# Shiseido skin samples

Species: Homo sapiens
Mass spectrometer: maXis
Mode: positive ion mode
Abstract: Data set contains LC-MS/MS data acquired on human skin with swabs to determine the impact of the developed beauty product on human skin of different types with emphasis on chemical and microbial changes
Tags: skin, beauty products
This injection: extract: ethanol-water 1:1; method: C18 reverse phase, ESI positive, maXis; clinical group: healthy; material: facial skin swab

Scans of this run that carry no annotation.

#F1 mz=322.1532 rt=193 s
M/Z Relative
103.075 100
118.112 8
126.906 10
133.085 84
144.082 47
149.134 31
177.123 28
189.042 34
189.125 9
203.102 30
207.051 34
226.113 29
234.075 24
235.040 31
251.086 35
252.079 31
252.726 9
262.121 38
265.063 35
268.953 26
278.133 31
289.706 8
300.153 46
309.199 48
313.189 49
314.181 38

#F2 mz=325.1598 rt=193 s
M/Z Relative
115.073 86
125.987 69
153.082 56
178.110 80
193.087 94
196.910 61
234.954 60
276.699 18
298.925 89
300.105 82
301.079 51
305.215 100
308.923 12
309.670 68
310.252 39
323.075 40
323.172 63

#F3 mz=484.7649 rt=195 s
M/Z Relative
89.058 18
101.059 20
132.105 27
133.086 100
177.109 63
189.039 20
206.057 17
260.138 19
266.853 20
269.152 24
293.896 18
314.854 17
330.671 30
333.867 20
349.192 19
354.191 17
367.169 21
374.822 32
382.088 17
388.119 21
393.201 32
405.212 21
416.824 23
428.854 17
431.814 16
432.750 20
437.225 25
446.863 17
453.201 18
464.901 16
465.260 22
466.879 19
475.279 21
476.275 65
476.771 28
481.267 17

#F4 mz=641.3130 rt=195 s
M/Z Relative
159.084 48
173.061 42
181.047 50
233.065 62
238.954 65
280.037 16
350.153 16
364.439 61
368.879 27
406.883 42
422.226 81
438.474 22
444.156 48
466.091 40
467.088 58
489.816 96
509.255 12
511.119 100
525.005 77
527.125 50
535.494 56
547.676 59
566.783 64
575.294 26
587.698 13
588.305 36
590.414 22
597.807 60
606.245 95
608.718 74
609.442 96
613.263 40
617.554 81
621.120 52
631.209 20
638.852 35

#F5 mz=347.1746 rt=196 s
M/Z Relative
171.981 77
178.111 48
202.113 73
211.101 25
215.180 59
216.888 70
217.002 60
217.097 58
228.110 82
233.076 74
235.903 100
251.192 42
252.038 59
266.072 46
290.902 52
293.171 55
301.139 53
302.877 62
302.940 64
303.767 93
323.029 41
327.156 66
331.045 50
336.691 69
345.177 85

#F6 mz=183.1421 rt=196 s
M/Z Relative
100.072 49
100.989 54
113.967 59
125.981 55
131.054 43
131.163 12
131.973 65
136.953 49
141.144 69
141.956 94
143.994 65
154.010 69
155.126 63
156.141 100
157.140 70
159.968 91
162.007 66
170.959 41
172.964 51
173.079 65
173.191 13
177.973 10

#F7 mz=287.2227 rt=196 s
M/Z Relative
151.035 9
184.169 100
185.171 5
190.022 8
213.097 6
243.190 2
246.903 8
252.942 12
268.087 6
270.822 14
271.090 8

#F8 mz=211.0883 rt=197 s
M/Z Relative
105.033 19
149.059 100
149.097 1
150.062 15
190.981 4
193.155 2
200.970 4
206.980 2

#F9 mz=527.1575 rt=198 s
M/Z Relative
97.062 10
101.057 19
133.967 14
158.087 12
168.064 9
181.048 100
182.051 27
185.087 23
199.053 19
218.960 9
223.051 18
242.185 9
247.093 12
251.070 10
274.939 8
283.076 10
290.059 8
325.104 10
331.141 10
337.936 12
342.208 10
343.100 30
344.108 12
348.062 10
369.189 7
371.120 8
423.269 11
456.966 12
461.224 10
464.868 12
491.092 11
498.587 16
510.853 9
512.785 9
525.226 19
525.338 14

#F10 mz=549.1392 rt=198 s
M/Z Relative
112.989 21
156.079 41
181.104 24
192.036 52
200.108 41
207.057 18
209.084 48
215.125 20
233.083 27
245.037 45
316.914 32
335.090 50
337.103 100
359.150 48
360.851 56
365.136 27
388.888 30
397.864 30
427.342 24
442.936 27
448.310 42
450.087 29
454.106 35
471.480 40
471.920 36
488.317 26
490.321 33
493.977 20
504.105 26
515.185 44
521.321 38
537.219 20
537.272 42
538.042 26
546.684 52
547.356 32

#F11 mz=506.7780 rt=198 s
M/Z Relative
89.057 24
133.085 44
167.067 38
177.109 23
181.049 100
199.056 22
215.015 22
217.104 23
233.111 39
249.142 22
260.145 22
290.891 23
291.157 23
309.857 21
325.093 20
343.112 20
344.104 20
349.880 28
365.144 19
393.207 50
409.008 23
428.829 22
434.453 22
451.494 22
453.813 23
458.942 20
459.093 23
488.335 23
489.287 26
498.288 46
498.495 21
498.778 73
499.001 25
499.321 19
505.171 20
506.772 73

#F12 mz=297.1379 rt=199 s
M/Z Relative
147.075 39
151.083 33
152.043 36
153.087 23
173.931 58
177.093 28
197.052 40
199.066 33
211.077 100
212.056 17
215.075 9
223.086 9
234.987 51
237.100 30
251.105 25
253.171 36
255.065 26
257.007 31
267.080 57
271.097 19
275.085 61
277.059 45
278.031 40
279.071 29
279.144 58
280.034 34
280.173 56
280.924 27
283.052 26
285.068 49
286.072 42
288.941 26

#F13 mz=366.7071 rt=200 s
M/Z Relative
103.075 18
147.105 59
160.091 34
165.086 21
166.079 32
177.114 32
189.045 31
194.921 14
233.067 23
243.153 23
251.127 100
277.093 11
293.133 32
307.072 15
309.179 36
321.120 22
331.157 7
340.874 18
345.102 11
345.880 19
348.127 25
348.178 15
349.198 23
350.881 30
363.932 10
364.096 6
365.131 18
365.190 81

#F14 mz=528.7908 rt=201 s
M/Z Relative
87.041 72
133.087 54
175.101 46
177.111 57
219.075 58
239.148 49
258.164 64
261.146 93
275.180 48
313.020 44
319.932 44
320.913 46
327.201 59
362.840 80
365.220 38
365.855 62
388.891 49
395.170 45
406.204 62
412.835 57
414.105 38
427.840 60
437.221 48
438.233 44
451.953 50
470.791 54
487.280 56
487.691 69
492.820 38
497.157 58
506.274 77
507.504 100
520.802 99
521.306 44
521.799 42

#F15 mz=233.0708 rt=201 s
M/Z Relative
145.095 14
178.998 31
231.100 12
233.075 100

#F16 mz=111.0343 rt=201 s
M/Z Relative
79.016 100
87.003 38
91.023 39
92.942 29
97.029 83
99.016 84

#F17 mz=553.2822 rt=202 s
M/Z Relative
89.057 50
114.058 18
117.088 16
133.083 34
143.067 18
143.120 17
177.111 29
180.072 16
207.142 16
227.055 15
228.929 15
269.152 16
376.833 15
381.165 19
390.657 23
391.207 19
393.203 20
405.218 18
418.322 15
432.846 16
437.232 25
449.240 25
455.043 17
493.262 23
496.862 19
498.121 16
526.307 18
528.782 17
537.288 27
542.308 67
542.810 33
543.311 25
550.290 100
550.795 79
551.303 59

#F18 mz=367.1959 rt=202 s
M/Z Relative
95.088 29
103.071 22
131.068 16
133.084 33
147.103 53
171.050 44
177.087 19
177.117 89
209.111 22
221.134 22
233.112 12
235.765 6
242.939 32
245.074 17
251.125 100
252.126 26
265.136 23
277.096 19
281.143 27
291.157 15
293.143 52
293.872 5
302.112 32
309.159 38
309.781 6
335.139 24
351.208 22
356.359 5
358.232 25
365.191 31
365.270 22

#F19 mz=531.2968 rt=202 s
M/Z Relative
124.044 21
133.083 100
133.104 31
145.089 19
162.012 19
177.112 39
178.115 26
202.126 22
221.140 21
222.088 22
232.131 31
233.139 35
247.133 20
271.917 22
301.163 28
327.196 23
332.069 26
349.984 21
391.229 25
391.818 22
395.094 20
403.071 20
408.194 19
411.136 20
429.112 22
442.486 20
443.048 21
448.107 34
456.317 20
475.471 20
480.156 28
494.823 29
498.488 28
499.166 25
512.824 25
529.330 23

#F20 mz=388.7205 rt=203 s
M/Z Relative
89.058 31
103.075 100
133.087 27
160.087 22
167.064 22
190.080 20
193.013 25
195.032 26
195.113 22
202.104 22
210.114 40
217.082 19
217.124 20
233.070 42
239.138 46
271.088 20
277.133 21
283.174 21
306.151 21
310.915 19
321.009 25
323.876 26
325.053 21
366.189 25
368.891 24
370.881 44
371.892 20
375.416 30
378.752 23
387.199 20

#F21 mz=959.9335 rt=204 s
M/Z Relative
323.186 44
333.053 21
334.118 88
357.131 100
360.240 21
400.228 18
461.168 56
486.971 64
518.756 85
519.660 30
542.338 92
594.978 62
617.123 49
633.132 96
658.837 74
662.650 74
708.885 74
717.200 35
775.188 58
821.022 39
838.710 81
842.841 49
845.128 17
846.073 78
846.466 46
852.294 64
857.900 43
869.113 28
872.287 40
931.277 75
949.973 76

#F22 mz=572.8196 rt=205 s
M/Z Relative
89.068 44
133.083 78
139.073 33
143.064 27
192.878 39
248.918 37
259.112 31
264.129 44
265.143 26
283.178 27
298.103 34
308.113 32
309.187 26
333.070 34
381.335 50
391.745 39
401.111 26
432.780 29
437.230 46
449.233 28
468.698 28
475.278 35
478.086 29
481.266 48
516.313 29
523.640 30
525.300 35
532.668 29
540.003 29
550.797 40
561.770 27
561.846 32
564.318 100
564.816 66
565.807 31
570.359 30

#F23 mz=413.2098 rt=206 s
M/Z Relative
88.046 34
89.055 39
103.079 45
104.067 35
107.070 48
120.051 41
133.085 100
147.096 33
217.097 40
227.101 44
258.889 28
261.146 43
299.024 35
307.986 53
327.206 28
331.209 33
347.160 42
357.088 34
368.169 37
395.271 34
402.240 62
402.266 32
402.740 93
403.231 35
403.727 38
406.199 49
411.216 46

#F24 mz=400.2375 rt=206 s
M/Z Relative
89.057 80
103.073 89
127.109 12
129.071 19
133.085 58
134.089 18
141.070 12
146.090 17
147.101 44
167.069 13
177.115 100
191.126 20
199.133 19
219.136 15
239.138 12
253.165 28
266.992 14
271.081 11
279.175 16
283.174 26
307.059 11
309.188 14
310.206 13
327.197 16
332.864 15
343.166 22
359.155 16
374.367 12
385.189 13
397.240 24
398.718 16

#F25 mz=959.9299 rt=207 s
M/Z Relative
224.093 55
292.101 59
333.059 67
335.047 78
342.019 48
344.121 46
367.172 62
460.727 68
561.378 95
576.091 65
576.188 76
594.134 77
614.297 62
645.011 64
685.096 33
709.021 40
731.163 12
747.816 53
752.839 59
756.721 53
791.201 63
796.508 56
810.016 100
824.827 64
826.987 37
851.020 44
852.961 78
857.106 71
913.286 68
922.117 37
953.199 20
957.178 98
957.300 29
957.978 40

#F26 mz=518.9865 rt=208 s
M/Z Relative
89.055 36
133.084 96
148.046 29
162.994 25
168.075 53
177.109 61
180.084 20
181.115 24
189.040 18
202.108 20
239.147 25
260.027 40
265.169 24
314.112 19
316.925 18
321.000 13
333.054 18
360.043 44
371.214 19
383.950 40
388.894 33
405.810 30
413.197 30
426.823 23
445.209 13
446.854 17
447.179 16
453.953 27
466.331 19
474.298 24
475.257 27
480.183 20
498.493 100
502.248 16
507.495 71
507.991 24

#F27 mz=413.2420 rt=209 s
M/Z Relative
89.060 71
98.977 36
103.076 54
123.084 23
131.070 25
133.085 100
147.096 32
158.101 17
163.085 22
175.073 28
177.115 24
221.128 26
249.112 35
255.188 18
257.853 27
260.900 18
267.174 21
278.076 28
293.858 34
308.224 29
309.191 19
348.692 28
351.120 17
352.874 22
365.096 6
366.894 24
368.883 30
375.850 25
378.867 22
385.866 22
391.334 33
397.315 42
397.796 22
404.171 22
411.268 19

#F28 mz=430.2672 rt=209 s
M/Z Relative
89.055 26
103.074 100
117.074 16
126.087 21
133.083 40
147.104 58
177.047 20
177.122 19
231.048 17
232.126 26
233.085 21
254.148 21
255.119 30
265.178 19
275.131 15
279.116 22
283.098 15
283.174 19
293.975 19
294.944 15
295.134 16
328.153 38
340.890 17
354.075 24
358.372 23
377.274 16
382.854 19
391.196 19
393.937 28
396.112 22
397.255 20
422.259 52
422.306 25
422.790 28
424.245 48

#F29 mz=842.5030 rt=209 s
M/Z Relative
91.055 84
178.059 54
223.094 42
245.156 49
250.137 65
313.176 53
326.234 74
327.126 34
341.215 62
385.128 100
389.163 49
391.077 58
443.277 57
469.294 61
486.818 46
489.778 52
537.251 40
543.767 34
590.071 40
596.294 50
620.937 37
623.197 49
641.218 40
644.009 58
655.090 43
684.700 67
720.516 69
738.771 38
744.358 47
792.011 49
799.214 53
821.302 54
825.489 43
825.527 51
826.491 60
832.742 38

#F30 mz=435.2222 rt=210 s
M/Z Relative
89.058 69
95.049 14
103.073 21
159.114 14
161.052 14
184.204 35
221.132 24
235.133 14
253.124 22
258.117 20
301.177 18
333.159 17
334.095 26
351.189 15
354.033 14
366.102 22
367.867 16
394.222 14
395.266 15
399.866 21
403.131 13
410.119 22
414.885 19
418.079 13
432.732 30
433.226 100

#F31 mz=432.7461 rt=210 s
M/Z Relative
89.059 100
121.068 71
134.104 62
145.048 69
160.088 76
168.144 73
173.104 71
191.087 52
226.155 52
229.114 65
233.067 56
240.105 64
241.862 46
251.127 55
252.152 53
262.121 71
269.150 80
304.148 56
380.250 46
393.872 58
395.282 48
405.286 86
424.757 62
431.084 51

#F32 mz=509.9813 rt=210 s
M/Z Relative
132.098 16
159.044 17
181.046 44
207.076 19
226.117 19
242.050 23
249.122 18
261.120 20
264.935 17
284.063 18
284.181 23
306.158 20
331.125 17
353.098 25
362.920 17
380.840 17
387.209 17
402.214 17
433.916 18
441.318 18
446.863 16
457.810 24
462.980 20
470.219 26
493.180 18
494.844 20
498.482 58
498.991 20
501.010 28
501.980 20
504.272 23
506.820 24
507.495 100
507.943 18
507.999 41
508.261 23

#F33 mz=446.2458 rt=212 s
M/Z Relative
89.059 58
90.062 10
103.075 100
129.095 11
131.068 9
133.086 74
144.073 12
147.103 57
151.089 11
159.076 8
166.089 12
173.094 10
175.104 10
177.112 63
177.145 8
191.129 12
195.107 18
217.127 11
221.131 16
229.032 10
232.130 11
253.168 8
261.129 12
309.193 12
319.179 8
349.248 8
385.247 9
399.751 12
400.766 8
441.272 9

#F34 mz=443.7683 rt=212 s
M/Z Relative
89.058 54
103.074 78
104.078 22
124.075 15
133.086 44
133.107 15
147.100 54
155.100 20
177.112 100
179.142 15
184.119 19
188.106 15
191.130 12
205.137 14
210.127 22
221.141 15
232.123 12
235.151 19
255.114 17
273.196 19
283.172 14
286.140 18
287.143 14
332.992 12
343.312 24
361.189 30
368.246 15
371.222 13
377.081 13
399.112 15
401.055 18
405.338 25
415.809 13
430.497 16
442.220 16

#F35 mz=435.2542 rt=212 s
M/Z Relative
89.061 56
103.073 100
131.069 22
133.086 60
147.098 20
149.024 23
155.097 22
167.069 18
177.111 25
179.122 18
181.090 31
199.124 24
202.099 18
205.050 15
227.064 17
228.124 19
253.082 16
295.186 30
298.110 18
298.297 17
299.082 16
313.101 18
323.091 16
327.197 21
333.165 20
341.835 23
349.178 13
358.362 25
365.061 13
368.884 17
372.404 19
404.085 17
410.264 18
417.106 19
421.239 19
426.126 16

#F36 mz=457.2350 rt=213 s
M/Z Relative
89.075 73
154.128 60
179.129 83
189.130 74
202.017 67
217.000 69
217.033 55
221.116 71
221.140 71
239.089 56
242.906 87
250.164 100
269.108 63
305.153 69
309.196 68
312.128 53
325.867 66
339.150 69
342.054 50
379.897 77
386.881 75
397.227 71
401.999 95
404.089 80
419.092 52
427.160 66
429.845 63
432.128 66
439.014 64
441.288 58
446.238 95
450.237 86
452.162 48
454.234 74
454.750 69
455.239 76

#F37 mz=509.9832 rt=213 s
M/Z Relative
207.051 16
231.146 19
232.926 18
277.102 16
284.850 26
311.143 24
319.099 18
328.405 20
330.977 50
347.139 19
373.103 16
377.888 21
408.068 18
422.715 28
445.115 20
451.479 20
460.901 19
463.230 17
472.995 19
473.982 18
476.263 22
476.830 17
480.465 27
481.032 16
484.582 20
487.241 85
487.753 27
488.233 18
490.015 18
498.501 32
498.986 26
501.889 31
507.495 100
507.666 17
508.016 27
508.288 29

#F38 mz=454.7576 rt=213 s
M/Z Relative
89.056 25
102.068 42
103.027 28
103.076 46
133.085 77
147.101 32
148.100 26
161.057 21
168.103 38
177.109 100
189.041 29
207.097 28
208.945 30
220.101 28
222.231 32
232.030 19
232.929 29
241.272 19
250.097 30
251.133 30
292.822 25
322.157 27
326.115 22
328.202 21
358.231 36
384.895 27
386.835 33
390.849 34
398.731 31
406.955 23
416.247 20
426.227 23
427.855 24
438.239 24
446.458 35
453.200 30

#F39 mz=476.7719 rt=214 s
M/Z Relative
89.058 17
103.074 100
133.087 66
147.096 33
157.084 19
177.112 32
195.107 38
219.096 24
221.144 18
230.152 18
232.128 25
233.070 36
239.144 25
240.113 21
265.157 24
334.093 25
352.871 20
354.870 25
370.659 23
412.121 19
428.831 21
429.066 21
432.937 20
435.212 25
436.854 20
446.856 20
454.247 25
465.799 33
468.777 40
468.816 21
469.269 17
469.784 19
474.199 21

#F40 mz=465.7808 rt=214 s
M/Z Relative
89.062 25
90.062 18
103.074 100
120.077 12
127.072 13
133.084 66
147.100 60
151.091 24
159.087 12
166.086 17
166.118 14
177.117 54
191.127 12
206.110 11
221.135 18
259.186 14
271.060 12
283.176 13
298.845 11
310.189 13
340.056 13
343.232 14
344.850 10
349.197 27
352.406 14
361.678 11
388.150 11
392.830 11
425.871 12
428.850 13
437.276 12
446.149 13
448.868 13
449.264 13
463.289 15
464.237 16
